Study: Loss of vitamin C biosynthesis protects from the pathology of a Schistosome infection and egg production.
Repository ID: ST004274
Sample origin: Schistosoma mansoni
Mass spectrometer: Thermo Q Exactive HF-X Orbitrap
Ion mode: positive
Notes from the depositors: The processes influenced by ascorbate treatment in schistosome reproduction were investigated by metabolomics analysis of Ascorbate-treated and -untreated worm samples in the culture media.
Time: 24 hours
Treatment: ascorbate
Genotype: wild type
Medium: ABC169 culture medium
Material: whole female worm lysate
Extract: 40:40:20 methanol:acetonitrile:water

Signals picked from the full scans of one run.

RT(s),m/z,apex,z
265,304.299,5.0e6,1
266,156.042,2.4e7,-
268,118.062,4.1e6,1
268,74.096,4.0e6,-
269,118.109,3.2e6,-
273,118.086,1.0e9,-
273,313.320,3.1e6,1
274,257.147,3.1e7,-
276,118.086,1.0e9,-
278,118.086,1.0e9,-
280,156.042,3.5e7,-
280,166.086,5.7e6,-
285,118.086,1.1e9,1
286,273.120,7.0e6,1
287,176.139,5.8e6,-
288,118.086,1.3e9,1
288,140.068,6.7e7,1
288,257.147,4.0e7,1
288,156.042,3.8e7,1
294,235.165,1.0e8,-
295,166.086,6.2e7,-
295,132.102,3.2e7,-
295,118.062,8.2e6,-
295,120.090,4.3e6,-
296,118.110,1.2e7,-
298,140.068,8.4e7,-
298,167.089,4.8e6,-
300,118.086,2.4e9,1
300,86.096,1.3e7,-
300,103.054,3.3e6,1
302,118.088,2.8e7,-
303,119.089,1.0e8,-
303,140.068,5.6e7,-
303,118.089,9.8e6,-
303,118.063,7.3e6,-
304,132.102,4.4e7,-
308,118.084,1.7e7,-
308,118.062,1.1e7,-
309,118.110,1.2e7,-
312,118.086,2.6e9,1
